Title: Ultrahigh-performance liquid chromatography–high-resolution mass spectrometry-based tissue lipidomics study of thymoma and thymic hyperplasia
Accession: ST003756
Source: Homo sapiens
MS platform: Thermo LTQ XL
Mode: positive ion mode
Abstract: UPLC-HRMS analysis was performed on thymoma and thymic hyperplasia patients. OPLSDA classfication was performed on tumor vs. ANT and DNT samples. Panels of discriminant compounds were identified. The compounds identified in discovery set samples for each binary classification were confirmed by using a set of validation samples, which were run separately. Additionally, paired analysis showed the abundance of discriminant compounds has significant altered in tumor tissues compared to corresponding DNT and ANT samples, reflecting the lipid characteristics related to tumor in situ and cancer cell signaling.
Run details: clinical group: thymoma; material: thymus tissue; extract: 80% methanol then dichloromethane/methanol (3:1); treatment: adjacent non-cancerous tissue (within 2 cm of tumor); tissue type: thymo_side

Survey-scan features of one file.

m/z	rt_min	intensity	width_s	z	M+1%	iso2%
531.348	14.63	4.3e3	118	-	-	-
989.816	14.63	3.7e3	12	-	-	-
566.548	14.63	3.5e3	17	-	-	-
240.180	14.63	3.5e3	37	-	-	-
787.584	14.63	3.4e3	9	-	-	-
982.805	14.63	3.2e3	14	-	-	-
593.595	14.65	5.3e3	16	-	-	-
670.594	14.65	3.9e3	17	-	-	-
198.700	14.65	3.6e3	15	-	-	-
609.627	14.67	1.6e4	10	1	37	-
771.608	14.67	6.3e3	10	1	44	-
549.569	14.67	5.7e3	8	-	-	-
268.300	14.68	8.3e3	8	-	-	-
662.643	14.68	6.0e3	17	-	-	-
823.708	14.68	3.5e3	10	-	-	-
244.190	14.68	3.1e3	20	-	-	-
220.039	14.68	3.0e3	9	-	-	-
532.543	14.70	3.6e4	12	1	35	-
883.248	14.70	3.4e4	5	1	64	42
797.623	14.70	8.7e3	11	1	52	-
873.264	14.70	6.8e3	5	-	-	-
198.704	14.70	6.7e3	22	-	-	-
208.562	14.70	3.7e3	5	-	-	-
932.751	14.70	3.4e3	16	-	-	-
833.201	14.72	1.6e4	7	1	81	46
834.202	14.72	1.3e4	5	1	57	-
833.311	14.72	9.4e3	5	-	-	-
835.271	14.72	9.1e3	6	-	-	-
888.301	14.72	8.2e3	6	1	76	61
874.263	14.72	7.4e3	5	1	62	-
854.741	14.72	6.9e3	12	-	-	-
834.166	14.72	6.0e3	4	-	-	-
208.063	14.72	5.9e3	5	-	-	-
640.621	14.72	5.3e3	49	-	-	-
208.313	14.72	5.2e3	6	-	-	-
178.037	14.72	4.9e3	48	-	-	-
926.788	14.72	4.1e3	12	-	-	-
573.489	14.72	4.0e3	31	-	-	-
123.091	14.72	4.0e3	22	-	-	-
196.818	14.73	1.2e4	7	-	-	-
661.641	14.73	1.0e4	27	-	-	-
833.168	14.73	6.8e3	4	-	-	-
618.267	14.73	4.2e3	5	-	-	-
838.709	14.73	4.0e3	36	-	-	-
966.040	14.73	3.8e3	5	-	-	-
174.127	14.73	3.1e3	10	-	-	-
880.757	14.75	1.4e4	14	-	-	-
979.832	14.75	1.1e4	17	-	-	-
198.708	14.75	8.3e3	10	-	-	-
273.493	14.75	7.3e3	10	-	-	-
908.751	14.75	7.1e3	27	-	-	-
429.354	14.75	4.8e3	5	-	-	-
826.711	14.75	4.2e3	24	-	-	-
794.666	14.75	3.9e3	8	-	-	-
813.597	14.75	3.6e3	6	-	-	-
1005.625	14.75	3.5e3	7	-	-	-
835.680	14.75	3.2e3	7	-	-	-
922.767	14.76	2.6e4	20	-	-	-
871.644	14.76	2.2e4	7	1	50	-
823.663	14.76	1.6e4	7	1	59	-
894.736	14.76	1.4e4	18	1	62	-
964.777	14.76	1.4e4	25	1	73	-
833.705	14.76	9.9e3	13	-	-	-
960.729	14.76	7.2e3	6	1	68	-
993.812	14.76	6.4e3	19	-	-	-
1044.765	14.76	5.0e3	20	1	60	-
663.450	14.76	4.4e3	51	-	-	-
624.233	14.76	4.1e3	48	-	-	-
331.339	14.76	3.8e3	25	-	-	-
837.697	14.76	3.5e3	9	-	-	-
644.635	14.76	3.2e3	22	-	-	-
942.769	14.76	3.0e3	8	-	-	-
846.618	14.78	2.1e4	13	1	51	-
608.595	14.78	1.6e4	7	1	28	-
852.725	14.78	1.4e4	13	1	41	-
878.697	14.78	1.2e4	8	1	74	-
962.762	14.78	1.0e4	38	-	-	-
828.681	14.78	7.3e3	21	-	-	-
802.713	14.78	7.1e3	9	-	-	-
732.611	14.78	5.2e3	26	-	-	-
939.632	14.78	4.6e3	6	-	-	-
200.423	14.78	4.3e3	6	-	-	-
540.532	14.78	4.0e3	24	-	-	-
124.038	14.78	3.8e3	17	-	-	-
815.682	14.78	3.7e3	7	-	-	-
812.694	14.78	3.5e3	10	-	-	-
825.697	14.78	3.4e3	12	-	-	-
892.723	14.78	3.1e3	9	-	-	-
846.714	14.80	2.3e4	11	1	54	21
801.648	14.80	1.4e4	8	1	51	-
801.660	14.80	1.4e4	12	-	-	-
738.621	14.80	7.9e3	14	-	-	-
600.517	14.80	6.2e3	40	1	50	-
112.050	14.80	4.0e3	58	-	-	-
668.580	14.80	3.9e3	11	-	-	-
925.707	14.80	3.5e3	8	-	-	-
920.752	14.81	4.8e4	13	1	57	-
620.631	14.81	1.1e4	8	-	-	-
990.793	14.81	9.8e3	39	-	-	-
960.819	14.81	8.8e3	24	-	-	-
776.650	14.81	8.7e3	7	1	41	-
696.613	14.81	5.9e3	7	-	-	-
679.669	14.81	4.6e3	10	-	-	-
275.277	14.81	4.1e3	5	-	-	-
829.715	14.81	3.3e3	12	-	-	-
680.478	14.83	3.9e4	37	-	-	-
634.611	14.83	3.3e4	7	1	28	-
818.684	14.83	1.7e4	13	1	54	-
550.626	14.83	1.4e4	29	1	42	-
667.506	14.83	1.0e4	7	1	38	-
722.626	14.83	8.1e3	8	1	53	-
963.764	14.83	6.3e3	64	-	-	-
694.596	14.83	6.0e3	9	-	-	-
951.724	14.83	5.0e3	14	1	65	-
829.685	14.83	4.5e3	11	-	-	-
737.544	14.83	3.5e3	11	-	-	-
946.768	14.85	6.2e4	14	1	56	-
619.525	14.85	2.2e4	6	1	27	-
850.709	14.85	1.5e4	13	1	59	-
800.710	14.85	1.3e4	6	-	-	-
831.690	14.85	5.1e3	9	-	-	-
852.681	14.85	4.7e3	7	-	-	-
796.663	14.85	3.8e3	11	-	-	-
712.604	14.85	3.6e3	10	-	-	-
708.510	14.86	6.6e4	37	1	40	10
974.799	14.86	5.7e4	14	1	63	-
878.741	14.86	2.8e4	14	1	60	-
656.580	14.86	2.2e4	25	-	-	-
666.600	14.86	1.4e4	9	1	37	-
755.654	14.86	8.6e3	6	1	47	-
938.798	14.86	8.2e3	11	-	-	-
645.540	14.86	6.5e3	6	-	-	-
643.632	14.86	6.0e3	49	-	-	-
198.700	14.86	5.5e3	14	-	-	-
830.683	14.86	4.4e3	42	-	-	-
125.070	14.86	4.0e3	14	-	-	-
636.553	14.86	3.8e3	17	-	-	-
618.264	14.86	3.7e3	13	-	-	-
739.625	14.86	3.6e3	12	-	-	-
1016.808	14.86	3.5e3	33	-	-	-
668.616	14.88	2.8e4	6	1	42	-
681.481	14.88	1.5e4	33	-	-	-
966.828	14.88	6.0e3	13	-	-	-
881.681	14.88	4.5e3	13	-	-	-
908.771	14.88	4.5e3	16	-	-	-
586.538	14.88	3.8e3	16	-	-	-
876.726	14.90	4.0e4	11	1	57	-
854.695	14.90	1.5e4	6	1	57	22
835.718	14.90	7.4e3	42	1	31	-
636.627	14.90	6.6e3	15	-	-	-
936.748	14.90	4.6e3	8	-	-	-
811.681	14.90	4.0e3	10	-	-	-
875.714	14.90	3.9e3	10	-	-	-
863.750	14.90	3.7e3	8	-	-	-
997.306	14.90	3.2e3	8	-	-	-
1153.824	14.91	1.3e4	6	1	72	-
964.812	14.91	1.3e4	15	1	74	-
991.796	14.91	7.4e3	19	-	-	-
754.653	14.91	6.6e3	28	-	-	-
100.075	14.91	5.2e3	29	-	-	-
100.530	14.91	4.6e3	8	-	-	-
429.351	14.91	4.3e3	13	-	-	-
490.423	14.91	3.8e3	20	-	-	-
783.688	14.91	3.7e3	22	-	-	-
961.783	14.91	3.5e3	8	-	-	-
687.554	14.91	3.4e3	11	-	-	-
1136.799	14.93	5.0e4	6	1	58	19
677.689	14.93	1.7e4	6	1	51	-
992.844	14.93	1.3e4	15	1	76	28
936.780	14.93	6.5e3	21	1	70	-
580.600	14.93	5.8e3	6	-	-	-
1160.758	14.93	5.7e3	5	-	-	-
736.540	14.93	4.7e3	35	-	-	-
898.750	14.93	4.1e3	6	-	-	-
942.736	14.93	3.9e3	8	-	-	-
1001.816	14.93	3.5e3	37	-	-	-
610.538	14.93	3.3e3	43	-	-	-
171.185	14.93	3.2e3	8	-	-	-
191.085	14.93	3.0e3	15	-	-	-
798.678	14.95	2.0e4	7	1	54	-
935.727	14.95	5.8e3	24	-	-	-
935.771	14.95	5.0e3	23	-	-	-
873.734	14.95	4.7e3	34	-	-	-
300.201	14.95	4.2e3	15	-	-	-
967.831	14.95	3.8e3	14	-	-	-
198.712	14.95	3.1e3	5	-	-	-
651.674	14.97	2.6e4	6	1	39	12
103.421	14.97	1.4e4	9	-	-	-
685.614	14.97	8.3e3	22	-	-	-
744.667	14.97	5.0e3	8	-	-	-
998.797	14.97	4.0e3	36	-	-	-
990.828	14.98	1.3e4	15	-	-	-
907.697	14.98	8.1e3	11	1	57	-
909.713	14.98	5.4e3	22	1	80	-
886.746	15.00	3.2e4	17	-	-	-
844.675	15.00	1.1e4	7	1	44	-
657.583	15.00	1.0e4	22	-	-	-
106.311	15.00	5.3e3	6	-	-	-
612.553	15.00	5.3e3	44	-	-	-
963.801	15.00	4.9e3	20	-	-	-
